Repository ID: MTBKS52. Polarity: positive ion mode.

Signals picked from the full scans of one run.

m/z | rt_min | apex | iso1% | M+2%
113.016 | 5.02 | 6.1e0 | - | -
569.826 | 5.04 | 1.2e1 | - | -
734.107 | 5.04 | 6.1e0 | - | -
595.157 | 5.05 | 2.6e1 | - | -
169.985 | 5.05 | 2.0e1 | - | -
115.966 | 5.06 | 2.0e1 | - | -
110.018 | 5.07 | 2.0e1 | - | -
182.973 | 5.07 | 1.8e1 | - | -
579.157 | 5.09 | 2.5e1 | - | -
158.005 | 5.09 | 2.0e1 | - | -
100.019 | 5.09 | 4.1e0 | - | -
154.994 | 5.11 | 2.2e1 | - | -
169.981 | 5.11 | 2.2e1 | - | -
102.017 | 5.11 | 6.1e0 | - | -
127.038 | 5.12 | 1.1e1 | - | -
787.215 | 5.14 | 2.6e1 | - | -
114.973 | 5.14 | 1.1e1 | - | -
112.521 | 5.15 | 4.1e0 | - | -
115.968 | 5.18 | 1.4e1 | - | -
199.985 | 5.18 | 6.1e0 | - | -
139.986 | 5.20 | 1.4e1 | - | -
191.150 | 5.21 | 1.0e1 | - | -
156.972 | 5.22 | 1.9e1 | - | -
111.521 | 5.23 | 1.5e1 | - | -
303.885 | 5.23 | 1.0e1 | - | -
113.017 | 5.23 | 6.1e0 | - | -
289.006 | 5.24 | 1.2e1 | - | -
102.094 | 5.26 | 1.2e1 | - | -
182.982 | 5.27 | 2.1e1 | - | -
801.231 | 5.27 | 9.1e0 | - | -
102.090 | 5.27 | 7.2e0 | - | -
354.094 | 5.28 | 2.6e1 | - | -
829.187 | 5.29 | 2.4e1 | - | -
1010.164 | 5.29 | 6.1e0 | - | -
102.011 | 5.29 | 5.8e0 | - | -
633.095 | 5.29 | 2.2e1 | - | -
590.085 | 5.29 | 2.2e1 | - | -
223.990 | 5.29 | 6.1e0 | - | -
176.976 | 5.29 | 3.0e0 | - | -
757.206 | 5.30 | 2.7e1 | 30 | -
